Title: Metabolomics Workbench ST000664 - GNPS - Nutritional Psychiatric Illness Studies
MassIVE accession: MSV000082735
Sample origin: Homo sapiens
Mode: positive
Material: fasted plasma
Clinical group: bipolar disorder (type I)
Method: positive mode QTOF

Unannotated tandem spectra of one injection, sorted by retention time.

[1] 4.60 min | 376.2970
picco 71.087 int. 3
picco 83.087 int. 2
picco 97.107 int. 5
picco 109.103 int. 4
picco 256.961 int. 5
picco 267.271 int. 14
picco 285.279 int. 5
picco 341.275 int. 2
picco 341.305 int. 73
picco 342.358 int. 2
picco 359.312 int. 42
picco 374.251 int. 3
picco 374.277 int. 15
picco 376.295 int. 100

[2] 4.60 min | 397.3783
picco 59.063 int. 100
picco 60.066 int. 11
picco 135.118 int. 3
picco 303.301 int. 5
picco 321.315 int. 7
picco 338.340 int. 63

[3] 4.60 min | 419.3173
picco 57.075 int. 5
picco 71.089 int. 34
picco 85.103 int. 6
picco 127.148 int. 13
picco 149.024 int. 100
picco 167.032 int. 5
picco 275.164 int. 30
picco 293.164 int. 22
picco 314.989 int. 32
picco 360.326 int. 61
picco 384.276 int. 8

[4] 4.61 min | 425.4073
picco 88.077 int. 100
picco 239.145 int. 5
picco 310.317 int. 5
picco 425.407 int. 50

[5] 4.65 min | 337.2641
picco 59.064 int. 28
picco 95.086 int. 3
picco 135.122 int. 3
picco 173.051 int. 5
picco 195.032 int. 5
picco 201.046 int. 25
picco 216.944 int. 6
picco 217.023 int. 4
picco 277.017 int. 4
picco 277.029 int. 9
picco 279.092 int. 100
picco 303.304 int. 5
picco 320.286 int. 4
picco 321.315 int. 13

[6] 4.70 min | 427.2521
picco 164.986 int. 10
picco 179.001 int. 19
picco 180.981 int. 4
picco 192.981 int. 1
picco 194.997 int. 6
picco 210.990 int. 1
picco 232.984 int. 1
picco 247.063 int. 10
picco 261.080 int. 3
picco 263.058 int. 2
picco 265.075 int. 1
picco 279.091 int. 1
picco 329.143 int. 2
picco 427.251 int. 100

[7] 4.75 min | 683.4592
picco 59.063 int. 4
picco 494.394 int. 1
picco 500.440 int. 4
picco 510.183 int. 2
picco 621.241 int. 1
picco 621.290 int. 1
picco 622.290 int. 1
picco 622.314 int. 1
picco 623.302 int. 5
picco 623.331 int. 7
picco 624.439 int. 4
picco 624.471 int. 1
picco 665.541 int. 2
picco 683.459 int. 100

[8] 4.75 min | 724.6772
picco 184.073 int. 17
picco 303.309 int. 6
picco 321.312 int. 12
picco 338.340 int. 100
picco 369.335 int. 3
picco 621.292 int. 7
picco 622.306 int. 5
picco 664.381 int. 2
picco 683.224 int. 12
picco 706.552 int. 2

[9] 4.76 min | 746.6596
picco 184.074 int. 3
picco 360.322 int. 39
picco 409.327 int. 100
picco 746.657 int. 13

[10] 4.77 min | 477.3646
picco 59.063 int. 76
picco 83.087 int. 2
picco 195.038 int. 5
picco 229.001 int. 3
picco 257.192 int. 3
picco 279.126 int. 4
picco 375.328 int. 4
picco 376.285 int. 17
picco 409.330 int. 3
picco 417.157 int. 6
picco 417.339 int. 14
picco 460.275 int. 4
picco 460.299 int. 4
picco 477.369 int. 100

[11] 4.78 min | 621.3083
picco 215.143 int. 4
picco 223.052 int. 12
picco 241.062 int. 2
picco 243.174 int. 2
picco 271.205 int. 9
picco 279.115 int. 13
picco 297.124 int. 2
picco 335.177 int. 13
picco 397.059 int. 4
picco 433.153 int. 5
picco 453.121 int. 20
picco 509.182 int. 58
picco 565.245 int. 38
picco 621.305 int. 100

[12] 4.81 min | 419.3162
picco 57.075 int. 11
picco 71.088 int. 28
picco 85.103 int. 20
picco 127.150 int. 25
picco 149.024 int. 83
picco 167.023 int. 2
picco 167.035 int. 6
picco 275.167 int. 33
picco 293.174 int. 11
picco 360.315 int. 2
picco 419.316 int. 100

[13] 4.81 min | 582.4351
picco 69.036 int. 4
picco 111.043 int. 3
picco 129.055 int. 9
picco 147.066 int. 6
picco 267.268 int. 6
picco 285.279 int. 3
picco 413.290 int. 2
picco 413.323 int. 95
picco 431.334 int. 100
picco 509.187 int. 2
picco 547.388 int. 3
picco 565.247 int. 7
picco 565.405 int. 67
picco 582.435 int. 22

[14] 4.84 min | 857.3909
picco 116.967 int. 4
picco 195.035 int. 24
picco 237.081 int. 100
picco 643.292 int. 3
picco 857.378 int. 44

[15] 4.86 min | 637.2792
picco 223.052 int. 3
picco 271.207 int. 7
picco 273.212 int. 3
picco 319.227 int. 3
picco 320.233 int. 4
picco 509.181 int. 28
picco 525.176 int. 3
picco 535.297 int. 2
picco 565.208 int. 2
picco 565.236 int. 22
picco 581.231 int. 10
picco 621.305 int. 100

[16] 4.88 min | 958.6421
picco 335.176 int. 3
picco 338.340 int. 5
picco 509.182 int. 8
picco 565.243 int. 12
picco 621.307 int. 100
picco 958.636 int. 45

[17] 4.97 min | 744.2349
picco 59.064 int. 11
picco 184.068 int. 3
picco 223.048 int. 5
picco 279.115 int. 1
picco 377.105 int. 2
picco 453.116 int. 10
picco 509.178 int. 11
picco 509.195 int. 6
picco 531.022 int. 1
picco 565.282 int. 8
picco 621.304 int. 1
picco 621.318 int. 8
picco 682.167 int. 2
picco 744.237 int. 100

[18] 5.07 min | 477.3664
picco 59.063 int. 70
picco 59.091 int. 2
picco 133.086 int. 2
picco 417.160 int. 5
picco 417.273 int. 5
picco 445.377 int. 6
picco 460.304 int. 6
picco 477.370 int. 100

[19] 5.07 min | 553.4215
picco 59.063 int. 44
picco 279.237 int. 3
picco 491.248 int. 4
picco 495.352 int. 2
picco 553.419 int. 100

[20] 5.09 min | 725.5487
picco 124.995 int. 1
picco 184.074 int. 34
picco 262.984 int. 1
picco 643.285 int. 10
picco 665.366 int. 1
picco 666.480 int. 4
picco 684.241 int. 1
picco 707.544 int. 2
picco 725.554 int. 100

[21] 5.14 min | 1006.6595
picco 599.323 int. 4
picco 635.248 int. 4
picco 653.259 int. 7
picco 653.278 int. 3
picco 675.351 int. 4
picco 691.319 int. 5
picco 709.318 int. 14
picco 731.398 int. 4
picco 765.385 int. 17
picco 803.422 int. 4
picco 821.408 int. 3
picco 821.446 int. 20
picco 944.433 int. 2
picco 1006.652 int. 100

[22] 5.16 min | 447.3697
picco 59.064 int. 9
picco 116.968 int. 14
picco 164.102 int. 2
picco 195.036 int. 100
picco 253.091 int. 53
picco 357.251 int. 3
picco 371.054 int. 16
picco 389.062 int. 15
picco 412.344 int. 3
picco 429.392 int. 27

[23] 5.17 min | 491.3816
picco 59.062 int. 94
picco 456.359 int. 100

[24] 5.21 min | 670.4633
picco 119.085 int. 24
picco 123.115 int. 3
picco 129.055 int. 4
picco 135.082 int. 8
picco 239.237 int. 16
picco 367.288 int. 4
picco 385.298 int. 52
picco 501.355 int. 28
picco 519.368 int. 85
picco 533.505 int. 4
picco 653.375 int. 3
picco 653.441 int. 100
picco 653.482 int. 5
picco 670.461 int. 69

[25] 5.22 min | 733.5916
picco 184.074 int. 30
picco 675.542 int. 100
picco 733.592 int. 13

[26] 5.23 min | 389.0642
picco 116.968 int. 26
picco 134.978 int. 5
picco 195.036 int. 100
picco 371.055 int. 18
picco 389.066 int. 4

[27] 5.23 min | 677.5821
picco 125.000 int. 3
picco 184.073 int. 100
picco 185.077 int. 37
picco 186.078 int. 16
picco 659.540 int. 4

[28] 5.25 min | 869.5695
picco 184.074 int. 19
picco 675.539 int. 100
picco 869.576 int. 14

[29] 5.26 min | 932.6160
picco 259.169 int. 100
picco 599.506 int. 22
picco 637.426 int. 5
picco 697.530 int. 7
picco 785.462 int. 17
picco 803.462 int. 12
picco 803.500 int. 8
picco 859.528 int. 53
picco 872.482 int. 16
picco 872.552 int. 6
picco 897.565 int. 27
picco 897.612 int. 13
picco 915.596 int. 88
picco 932.619 int. 94

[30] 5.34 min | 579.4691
picco 59.063 int. 16
picco 165.085 int. 2
picco 195.035 int. 2
picco 289.284 int. 3
picco 307.298 int. 3
picco 429.373 int. 20
picco 445.366 int. 35
picco 475.401 int. 2
picco 503.414 int. 21
picco 521.419 int. 9
picco 526.462 int. 2
picco 544.481 int. 3
picco 561.457 int. 10
picco 579.468 int. 100

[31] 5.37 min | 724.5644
picco 540.472 int. 13
picco 541.475 int. 66
picco 664.466 int. 11
picco 665.467 int. 100

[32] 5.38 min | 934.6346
picco 415.174 int. 7
picco 471.236 int. 8
picco 527.298 int. 14
picco 563.226 int. 4
picco 581.235 int. 9
picco 619.287 int. 5
picco 637.297 int. 13
picco 675.350 int. 7
picco 693.360 int. 17
picco 731.412 int. 11
picco 749.422 int. 26
picco 805.482 int. 9
picco 861.547 int. 3
picco 934.637 int. 100

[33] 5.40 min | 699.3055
picco 124.995 int. 5
picco 184.073 int. 71
picco 514.464 int. 76
picco 516.459 int. 11
picco 640.487 int. 73
picco 675.533 int. 25
picco 679.499 int. 100
picco 697.532 int. 82

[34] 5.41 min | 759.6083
picco 184.074 int. 29
picco 701.558 int. 100
picco 759.602 int. 18

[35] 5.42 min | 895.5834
picco 184.074 int. 19
picco 701.558 int. 100
picco 895.584 int. 16

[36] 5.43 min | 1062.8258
picco 184.073 int. 13
picco 540.483 int. 3
picco 664.458 int. 17
picco 701.559 int. 76
picco 723.536 int. 100
picco 724.507 int. 2
picco 724.533 int. 3
picco 1062.828 int. 28

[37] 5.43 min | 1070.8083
picco 461.791 int. 1
picco 664.473 int. 1
picco 701.546 int. 1
picco 720.535 int. 12
picco 723.531 int. 2
picco 724.521 int. 1
picco 739.513 int. 3
picco 863.497 int. 2
picco 1010.649 int. 1
picco 1062.850 int. 2
picco 1070.801 int. 100

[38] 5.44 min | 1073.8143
picco 540.476 int. 9
picco 664.460 int. 19
picco 723.539 int. 100
picco 724.534 int. 3
picco 1013.507 int. 3
picco 1073.811 int. 72

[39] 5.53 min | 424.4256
picco 59.063 int. 100
picco 239.151 int. 6
picco 355.252 int. 2
picco 364.257 int. 12
picco 364.758 int. 2
picco 407.338 int. 3
picco 424.425 int. 47

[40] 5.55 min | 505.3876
picco 59.063 int. 100
picco 195.035 int. 3
picco 445.364 int. 3
picco 470.388 int. 3
picco 503.770 int. 5

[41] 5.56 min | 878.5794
picco 429.373 int. 26
picco 447.379 int. 2
picco 464.411 int. 2
picco 601.518 int. 100
picco 779.536 int. 2
picco 796.541 int. 3
picco 818.501 int. 2
picco 843.595 int. 3
picco 861.545 int. 10
picco 878.587 int. 11

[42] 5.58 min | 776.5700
picco 184.073 int. 14
picco 185.076 int. 4
picco 223.060 int. 1
picco 266.997 int. 2
picco 281.050 int. 3
picco 297.081 int. 2
picco 341.018 int. 4
picco 355.070 int. 7
picco 371.100 int. 9
picco 429.089 int. 5
picco 445.119 int. 5
picco 503.104 int. 3
picco 741.199 int. 3
picco 776.568 int. 100

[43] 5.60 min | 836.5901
picco 184.074 int. 12
picco 651.530 int. 3
picco 778.534 int. 100
picco 836.588 int. 25

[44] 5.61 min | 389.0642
picco 116.968 int. 29
picco 134.978 int. 4
picco 152.988 int. 2
picco 195.036 int. 100
picco 371.057 int. 18

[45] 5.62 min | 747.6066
picco 184.074 int. 40
picco 689.557 int. 100
picco 747.599 int. 45

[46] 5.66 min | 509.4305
picco 59.062 int. 41
picco 59.067 int. 17
picco 151.070 int. 2
picco 165.089 int. 7
picco 195.033 int. 7
picco 210.166 int. 8
picco 409.325 int. 14
picco 448.993 int. 15
picco 449.011 int. 23
picco 451.360 int. 40
picco 474.372 int. 41
picco 509.434 int. 100

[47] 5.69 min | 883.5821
picco 184.073 int. 21
picco 437.360 int. 5
picco 469.330 int. 12
picco 469.363 int. 8
picco 689.556 int. 100
picco 823.509 int. 2
picco 883.582 int. 29

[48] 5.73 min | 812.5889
picco 184.073 int. 15
picco 627.532 int. 6
picco 754.534 int. 100
picco 812.587 int. 43

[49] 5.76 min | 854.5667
picco 184.073 int. 15
picco 577.516 int. 27
picco 837.545 int. 3
picco 854.564 int. 100

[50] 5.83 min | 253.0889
picco 59.063 int. 47
picco 88.937 int. 3
picco 114.952 int. 2
picco 116.968 int. 70
picco 134.979 int. 6
picco 152.989 int. 3
picco 195.036 int. 100
picco 253.087 int. 14

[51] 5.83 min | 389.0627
picco 116.968 int. 27
picco 134.978 int. 4
picco 152.990 int. 3
picco 195.036 int. 100
picco 371.054 int. 21
picco 389.067 int. 7

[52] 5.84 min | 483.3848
picco 59.060 int. 1
picco 77.009 int. 3
picco 81.075 int. 1
picco 89.059 int. 1
picco 117.037 int. 25
picco 195.043 int. 2
picco 199.113 int. 3
picco 199.121 int. 1
picco 283.171 int. 4
picco 409.344 int. 5
picco 409.369 int. 4
picco 483.386 int. 100

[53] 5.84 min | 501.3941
picco 81.070 int. 2
picco 99.026 int. 2
picco 117.038 int. 25
picco 199.121 int. 4
picco 341.305 int. 50
picco 396.987 int. 2
picco 409.342 int. 7
picco 427.361 int. 12
picco 466.304 int. 5
picco 483.383 int. 100

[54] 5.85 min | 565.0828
picco 116.970 int. 4
picco 195.037 int. 24
picco 268.952 int. 3
picco 295.014 int. 2
picco 310.995 int. 6
picco 329.005 int. 10
picco 353.044 int. 5
picco 369.874 int. 2
picco 371.054 int. 100
picco 565.081 int. 9

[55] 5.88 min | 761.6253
picco 184.073 int. 32
picco 703.571 int. 100
picco 761.624 int. 12

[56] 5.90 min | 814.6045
picco 184.073 int. 13
picco 756.549 int. 100
picco 814.596 int. 19

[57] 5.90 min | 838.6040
picco 184.073 int. 13
picco 780.550 int. 100
picco 838.603 int. 14

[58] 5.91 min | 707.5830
picco 124.999 int. 1
picco 184.074 int. 17
picco 185.078 int. 10
picco 186.079 int. 10
picco 187.080 int. 4
picco 188.083 int. 1
picco 705.582 int. 1
picco 707.585 int. 100

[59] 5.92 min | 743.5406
picco 184.073 int. 10
picco 185.075 int. 3
picco 502.509 int. 1
picco 542.491 int. 11
picco 666.452 int. 2
picco 666.493 int. 12
picco 683.443 int. 1
picco 684.465 int. 18
picco 703.562 int. 3
picco 725.548 int. 6
picco 725.587 int. 2
picco 726.549 int. 1
picco 743.535 int. 100

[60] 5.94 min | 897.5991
picco 184.074 int. 19
picco 703.573 int. 100
picco 897.599 int. 17
